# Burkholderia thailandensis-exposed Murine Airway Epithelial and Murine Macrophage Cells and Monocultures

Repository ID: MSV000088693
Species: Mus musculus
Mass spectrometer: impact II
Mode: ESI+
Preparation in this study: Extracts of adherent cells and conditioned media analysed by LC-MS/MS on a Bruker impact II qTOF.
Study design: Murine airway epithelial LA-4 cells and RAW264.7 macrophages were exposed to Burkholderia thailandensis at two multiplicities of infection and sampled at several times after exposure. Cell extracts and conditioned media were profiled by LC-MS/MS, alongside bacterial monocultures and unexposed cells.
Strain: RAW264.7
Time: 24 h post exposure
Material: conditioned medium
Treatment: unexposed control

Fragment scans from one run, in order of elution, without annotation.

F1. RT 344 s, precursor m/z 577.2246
mz <- c(577.224, 355.063, 335.106, 217.065, 176.071, 162.076, 160.043, 114.037)
intensity <- c(0.29, 0.10, 0.09, 0.14, 0.19, 0.21, 1.00, 0.12)

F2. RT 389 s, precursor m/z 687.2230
mz <- c(687.215, 353.117, 335.107, 217.064, 176.071, 174.058, 160.043, 114.037)
intensity <- c(0.02, 0.20, 0.44, 0.06, 0.64, 0.07, 1.00, 0.04)

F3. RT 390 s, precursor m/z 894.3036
mz <- c(367.132, 353.116, 335.107, 309.127, 232.064, 217.064, 208.097, 176.071, 160.043, 90.055)
intensity <- c(1.00, 0.11, 0.24, 0.08, 0.05, 0.16, 0.12, 0.04, 0.73, 0.07)

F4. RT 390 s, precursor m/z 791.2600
mz <- c(425.138, 367.132, 335.107, 266.103, 217.064, 176.071, 160.043, 114.037)
intensity <- c(0.76, 0.31, 0.28, 0.08, 0.23, 0.08, 1.00, 0.04)

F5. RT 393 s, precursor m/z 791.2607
mz <- c(425.137, 367.132, 335.105, 266.102, 220.042, 217.064, 176.071, 160.043)
intensity <- c(0.76, 0.21, 0.25, 0.07, 0.09, 0.21, 0.09, 1.00)

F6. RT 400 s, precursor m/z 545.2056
mz <- c(353.116, 309.126, 217.064, 177.103, 174.058, 160.042, 136.075, 128.052, 114.037, 91.054)
intensity <- c(1.00, 0.16, 0.10, 0.13, 0.47, 0.48, 0.07, 0.25, 0.07, 0.04)

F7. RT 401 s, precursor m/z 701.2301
mz <- c(369.134, 367.132, 335.106, 234.058, 220.043, 217.064, 176.070, 160.042, 114.037, 90.055)
intensity <- c(0.05, 1.00, 0.21, 0.04, 0.08, 0.22, 0.05, 0.72, 0.04, 0.07)

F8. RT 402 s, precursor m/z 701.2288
mz <- c(369.131, 367.132, 335.106, 232.064, 220.043, 217.064, 208.096, 200.037, 176.070, 160.042, 116.070, 90.055)
intensity <- c(0.06, 1.00, 0.21, 0.05, 0.09, 0.24, 0.08, 0.04, 0.04, 0.71, 0.04, 0.07)

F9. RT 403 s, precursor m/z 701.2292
mz <- c(369.132, 367.132, 335.106, 234.058, 232.064, 220.042, 218.066, 217.064, 208.097, 200.038, 176.070, 160.042, 116.070, 90.055)
intensity <- c(0.06, 1.00, 0.20, 0.04, 0.04, 0.08, 0.02, 0.20, 0.08, 0.03, 0.04, 0.64, 0.03, 0.07)

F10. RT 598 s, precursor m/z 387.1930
mz <- c(387.192, 331.130, 275.068, 227.046, 193.026, 176.019, 175.015, 147.117, 101.059, 83.049, 71.049)
intensity <- c(0.41, 0.52, 0.05, 0.06, 0.02, 0.06, 1.00, 0.05, 0.04, 0.11, 0.03)

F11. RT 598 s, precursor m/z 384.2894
mz <- c(331.130, 283.168, 231.078, 175.015, 105.070, 83.049)
intensity <- c(0.76, 0.13, 0.07, 1.00, 0.04, 0.11)

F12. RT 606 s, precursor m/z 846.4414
mz <- c(432.238, 415.212, 281.138, 147.065, 135.080, 129.055, 120.089, 119.085, 107.086)
intensity <- c(0.22, 0.50, 0.11, 0.06, 0.35, 0.05, 0.10, 1.00, 0.02)

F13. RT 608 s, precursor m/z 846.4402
mz <- c(432.237, 416.214, 415.211, 281.138, 147.065, 135.080, 129.054, 120.089, 119.085, 107.085)
intensity <- c(0.31, 0.17, 0.68, 0.12, 0.05, 0.35, 0.05, 0.09, 1.00, 0.02)

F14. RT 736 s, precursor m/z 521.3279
mz <- c(521.325, 512.814, 184.073, 133.086, 105.070, 86.097)
intensity <- c(0.07, 0.05, 0.64, 0.06, 1.00, 0.04)

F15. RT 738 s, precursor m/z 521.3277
mz <- c(521.324, 184.073, 133.086, 121.064, 105.070)
intensity <- c(0.05, 0.35, 0.06, 0.06, 1.00)

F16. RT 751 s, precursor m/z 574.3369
mz <- c(279.159, 205.086, 150.026, 149.023)
intensity <- c(0.39, 0.36, 0.07, 1.00)

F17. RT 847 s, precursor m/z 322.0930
mz <- c(322.093, 224.020, 167.993, 99.080)
intensity <- c(0.35, 1.00, 0.59, 0.05)

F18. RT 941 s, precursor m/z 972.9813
mz <- c(972.982, 659.286, 654.331, 637.304, 581.243)
intensity <- c(0.04, 0.08, 0.46, 1.00, 0.14)

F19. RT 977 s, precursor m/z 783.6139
mz <- c(474.313, 418.251, 362.188, 306.125, 184.073, 86.096)
intensity <- c(0.69, 0.40, 0.70, 0.07, 1.00, 0.04)

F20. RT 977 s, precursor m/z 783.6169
mz <- c(474.313, 418.251, 362.188, 184.073, 86.097)
intensity <- c(0.51, 0.30, 0.56, 1.00, 0.03)

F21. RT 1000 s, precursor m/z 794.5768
mz <- c(794.579, 286.200, 212.165, 184.074, 99.080)
intensity <- c(0.37, 0.06, 1.00, 0.13, 0.03)

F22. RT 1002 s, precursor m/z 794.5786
mz <- c(794.574, 212.164, 184.074, 99.080)
intensity <- c(0.38, 1.00, 0.25, 0.04)

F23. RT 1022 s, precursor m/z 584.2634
mz <- c(584.259, 299.139, 286.131, 271.108, 227.119)
intensity <- c(0.25, 1.00, 0.18, 0.04, 0.06)

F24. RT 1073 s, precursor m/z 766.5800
mz <- c(766.576, 212.164, 184.073, 86.097)
intensity <- c(0.30, 0.41, 1.00, 0.04)

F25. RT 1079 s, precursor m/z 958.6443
mz <- c(958.639, 621.309, 565.247, 509.185, 453.122, 335.177, 279.114, 271.206, 223.051, 215.143, 159.080)
intensity <- c(0.08, 1.00, 0.10, 0.32, 0.09, 0.18, 0.20, 0.14, 0.10, 0.07, 0.03)

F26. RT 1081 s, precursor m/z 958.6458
mz <- c(958.643, 621.310, 565.246, 509.185, 453.124, 335.177, 279.114, 271.206, 223.052)
intensity <- c(0.08, 1.00, 0.09, 0.33, 0.08, 0.17, 0.20, 0.14, 0.10)

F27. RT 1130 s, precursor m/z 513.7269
mz <- c(513.725, 430.234, 212.165, 184.169, 167.994, 121.101, 85.065)
intensity <- c(0.44, 0.09, 0.30, 0.13, 1.00, 0.06, 0.05)

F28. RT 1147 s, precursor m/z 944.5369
mz <- c(944.535, 565.412, 465.320, 362.124, 215.164, 197.154, 169.990, 167.994, 149.131, 121.102, 99.081)
intensity <- c(0.84, 0.04, 0.07, 0.47, 0.06, 0.16, 0.08, 1.00, 0.05, 0.03, 0.19)

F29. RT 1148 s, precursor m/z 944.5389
mz <- c(944.536, 465.323, 362.124, 271.190, 197.155, 167.994, 151.148, 99.081)
intensity <- c(0.90, 0.06, 0.50, 0.07, 0.18, 1.00, 0.05, 0.15)

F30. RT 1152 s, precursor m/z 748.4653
mz <- c(746.566, 731.434, 184.073, 119.086, 86.097)
intensity <- c(0.16, 0.23, 0.99, 1.00, 0.04)
